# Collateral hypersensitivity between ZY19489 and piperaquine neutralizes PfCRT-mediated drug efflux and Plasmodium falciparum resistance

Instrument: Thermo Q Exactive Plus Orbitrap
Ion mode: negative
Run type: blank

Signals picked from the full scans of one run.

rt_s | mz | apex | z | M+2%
929 | 130.944 | 1.6e5 | - | -
929 | 439.160 | 1.2e5 | 1 | -
929 | 443.230 | 1.2e5 | 1 | -
929 | 328.250 | 9.1e4 | 1 | -
929 | 127.002 | 7.7e4 | - | -
929 | 202.109 | 7.0e4 | - | -
929 | 367.139 | 6.0e4 | - | -
929 | 455.230 | 4.5e4 | - | -
930 | 521.985 | 2.4e5 | 1 | -
930 | 163.062 | 1.9e5 | - | -
930 | 360.131 | 9.3e4 | - | -
930 | 473.100 | 5.1e4 | - | -
930 | 323.132 | 2.1e5 | 1 | 16
930 | 457.246 | 1.6e5 | 1 | -
930 | 385.188 | 1.5e5 | 1 | -
930 | 344.136 | 1.3e5 | - | -
930 | 305.161 | 1.2e5 | - | -
930 | 196.026 | 8.0e4 | - | -
930 | 480.089 | 7.7e4 | - | -
930 | 265.091 | 5.5e4 | - | -
930 | 401.183 | 4.8e4 | - | -
930 | 240.125 | 4.7e4 | - | -
930 | 395.153 | 4.4e4 | - | -
931 | 337.148 | 1.0e5 | 1 | -
931 | 411.146 | 9.4e4 | 1 | 29
931 | 322.135 | 6.2e4 | - | -
932 | 481.085 | 2.9e5 | 1 | -
932 | 603.263 | 2.4e5 | 1 | -
932 | 495.082 | 1.7e5 | - | -
932 | 595.278 | 1.1e5 | 1 | 8
932 | 410.150 | 6.6e4 | - | -
932 | 602.267 | 6.3e4 | - | -
932 | 793.225 | 6.1e4 | 1 | -
933 | 297.128 | 4.9e4 | 1 | -
935 | 300.219 | 8.1e4 | 1 | -
936 | 387.167 | 5.9e4 | 1 | -
936 | 264.953 | 4.7e4 | - | -
937 | 286.167 | 1.4e5 | 1 | -
938 | 303.193 | 2.7e5 | 1 | 1
938 | 289.178 | 4.9e4 | 1 | -
940 | 527.972 | 7.3e4 | 1 | -
940 | 681.955 | 6.5e4 | 1 | -
941 | 350.181 | 4.3e4 | 1 | -
942 | 306.193 | 8.7e4 | 1 | -
942 | 292.178 | 6.1e4 | 1 | -
945 | 282.149 | 1.7e5 | 1 | 32
945 | 397.308 | 4.6e4 | 1 | -
946 | 360.183 | 6.9e4 | 1 | -
946 | 359.186 | 5.0e4 | 1 | 16
946 | 272.168 | 4.5e4 | 1 | -
946 | 406.282 | 4.4e4 | 1 | -
946 | 357.277 | 9.0e4 | 1 | -
948 | 373.152 | 1.7e5 | 1 | -
948 | 313.130 | 1.6e5 | 1 | -
949 | 264.138 | 8.3e4 | - | -
950 | 300.255 | 1.7e5 | 1 | -
952 | 411.397 | 8.3e4 | 1 | -
952 | 266.213 | 4.6e4 | 1 | -
956 | 392.265 | 2.0e5 | 1 | -
956 | 391.268 | 9.5e4 | 1 | 37
957 | 275.070 | 6.2e4 | 1 | -
957 | 263.112 | 4.5e4 | - | -
962 | 256.229 | 2.3e5 | 1 | -
962 | 415.356 | 1.8e5 | 1 | 4
963 | 401.340 | 7.2e4 | 1 | -
965 | 333.112 | 2.1e5 | 1 | 33
965 | 411.146 | 1.5e5 | 1 | 9
965 | 410.150 | 1.1e5 | 1 | 19
965 | 323.132 | 1.0e5 | 1 | 11
965 | 481.086 | 7.9e4 | 1 | -
965 | 495.082 | 7.2e4 | 1 | -
965 | 385.188 | 4.5e4 | 1 | -
965 | 367.139 | 4.4e4 | 1 | -
966 | 301.250 | 1.5e5 | 1 | -
966 | 361.272 | 8.5e4 | 1 | -
968 | 272.115 | 9.2e4 | 1 | -
974 | 260.187 | 1.0e5 | 1 | -
976 | 356.209 | 1.1e5 | 1 | -
976 | 433.188 | 4.9e4 | 1 | -
976 | 375.280 | 4.4e4 | - | -
977 | 399.324 | 1.8e5 | 1 | -
977 | 270.208 | 1.0e5 | 1 | -
978 | 475.356 | 8.3e4 | 1 | -
978 | 268.229 | 7.8e4 | - | -
978 | 382.225 | 6.9e4 | 1 | -
978 | 293.080 | 1.7e5 | 1 | -
978 | 364.214 | 1.4e5 | 1 | -
978 | 254.213 | 8.9e4 | 1 | -
978 | 293.035 | 5.6e4 | 1 | -
978 | 332.992 | 5.3e4 | - | -
979 | 263.035 | 3.3e5 | - | -
979 | 350.198 | 7.9e4 | 1 | -
980 | 261.042 | 3.1e5 | - | -
980 | 260.046 | 9.8e4 | - | -
980 | 385.309 | 9.5e4 | 1 | -
980 | 260.151 | 6.9e4 | 1 | -
980 | 301.214 | 5.2e4 | 1 | -
980 | 298.240 | 8.8e4 | 1 | -
981 | 292.139 | 7.5e4 | 1 | -
982 | 284.224 | 9.0e4 | 1 | -
984 | 299.235 | 8.0e4 | 1 | -
984 | 263.112 | 5.5e4 | - | -
987 | 415.319 | 8.5e4 | 1 | -
989 | 515.408 | 6.0e4 | 1 | -
990 | 388.272 | 1.6e5 | - | -
990 | 316.125 | 1.2e5 | 1 | 9
990 | 432.262 | 8.3e4 | 1 | -
990 | 499.413 | 5.9e4 | 1 | -
990 | 272.117 | 2.7e5 | 1 | 12
990 | 327.199 | 2.0e5 | 1 | -
990 | 357.050 | 1.2e5 | 1 | -
990 | 317.121 | 1.1e5 | 1 | -
990 | 341.196 | 1.0e5 | 1 | -
990 | 326.203 | 4.5e4 | 1 | 76
991 | 273.114 | 3.8e5 | 1 | 7
991 | 271.121 | 6.8e4 | 1 | 36
991 | 287.129 | 6.2e4 | 1 | -
991 | 333.193 | 4.6e4 | - | -
991 | 286.133 | 4.5e4 | - | -
992 | 264.132 | 2.8e5 | 1 | 20
992 | 397.308 | 1.3e5 | 1 | -
993 | 517.424 | 1.7e5 | 1 | 6
993 | 339.146 | 1.1e5 | 1 | -
993 | 256.156 | 1.0e5 | 1 | -
993 | 250.182 | 8.2e4 | 1 | -
993 | 446.350 | 5.9e4 | 1 | -
994 | 261.135 | 9.7e4 | 1 | -
994 | 456.298 | 7.1e4 | 1 | -
994 | 403.319 | 4.4e4 | - | -
997 | 392.265 | 1.4e5 | 1 | -
997 | 355.141 | 1.1e5 | - | -
997 | 391.268 | 5.7e4 | 1 | 39
998 | 296.187 | 2.8e5 | 1 | -
998 | 300.219 | 9.8e4 | 1 | -
998 | 335.218 | 7.4e4 | 1 | -
998 | 290.198 | 5.2e4 | 1 | -
998 | 278.177 | 4.3e4 | 1 | -
1001 | 404.267 | 5.2e4 | 1 | -
1001 | 262.039 | 3.9e5 | - | -
1001 | 282.149 | 2.5e5 | 1 | 31
1001 | 360.183 | 1.6e5 | 1 | -
1001 | 359.186 | 1.2e5 | 1 | 17
1001 | 292.177 | 8.5e4 | 1 | -
1001 | 306.193 | 6.4e4 | 1 | -
1001 | 263.112 | 5.0e4 | - | -
1002 | 272.168 | 7.4e4 | - | -
1002 | 395.293 | 6.0e4 | - | -
1004 | 268.229 | 1.9e5 | 1 | -
1004 | 401.340 | 7.6e4 | - | -
1005 | 387.288 | 4.8e4 | 1 | -
1006 | 287.198 | 3.6e5 | 1 | -
1006 | 263.154 | 6.6e4 | 1 | 30
1007 | 273.183 | 7.4e4 | 1 | -
1007 | 264.245 | 5.9e4 | 1 | -
1007 | 358.317 | 1.0e5 | 1 | -
1007 | 393.290 | 6.6e4 | - | -
1008 | 259.167 | 2.6e5 | 1 | -
1008 | 258.172 | 8.8e4 | 1 | 39
1008 | 279.107 | 8.8e4 | 1 | -
1010 | 264.161 | 4.8e4 | 1 | -
1010 | 339.146 | 8.4e4 | 1 | -
1012 | 306.155 | 6.4e4 | 1 | -
1012 | 279.209 | 4.5e4 | 1 | -
1013 | 294.133 | 1.5e5 | 1 | -
1013 | 459.309 | 7.8e4 | 1 | -
1013 | 316.162 | 5.6e4 | - | -
1013 | 410.076 | 5.0e4 | 1 | -
1013 | 280.117 | 4.8e4 | 1 | -
1013 | 308.118 | 4.6e4 | - | -
1014 | 425.267 | 6.7e4 | 1 | -
1018 | 326.198 | 1.6e5 | 1 | -
1019 | 302.198 | 1.4e5 | 1 | -
1023 | 254.141 | 1.8e5 | 1 | -
1024 | 345.277 | 1.1e5 | 1 | -
1024 | 258.135 | 9.6e4 | 1 | -
1024 | 268.120 | 8.0e4 | 1 | -
1025 | 355.141 | 1.2e5 | 1 | -
1026 | 285.256 | 9.0e4 | 1 | -
1026 | 413.340 | 8.1e4 | 1 | -
1027 | 401.340 | 8.1e4 | 1 | -
1028 | 392.265 | 1.9e5 | 1 | -
1029 | 391.268 | 8.9e4 | 1 | 39
1030 | 339.146 | 5.6e4 | 1 | -
1031 | 355.261 | 2.3e5 | 1 | -
1031 | 404.287 | 9.2e4 | - | -
1031 | 382.259 | 6.6e4 | 1 | -
1031 | 268.193 | 5.4e4 | - | -
1032 | 314.271 | 5.0e4 | 1 | -
1032 | 314.235 | 4.9e4 | 1 | -
1033 | 400.327 | 7.7e4 | 1 | -
1033 | 355.298 | 4.8e4 | 1 | -
1033 | 459.382 | 5.7e4 | 1 | -
1033 | 503.389 | 5.5e4 | 1 | -
1034 | 303.193 | 1.0e5 | 1 | -
1035 | 317.245 | 3.0e5 | 1 | -
1035 | 334.148 | 1.0e5 | 1 | -
1036 | 529.424 | 9.3e4 | 1 | -
1036 | 290.140 | 7.6e4 | - | -
1036 | 250.182 | 6.3e4 | 1 | -
1036 | 289.144 | 5.4e4 | - | -
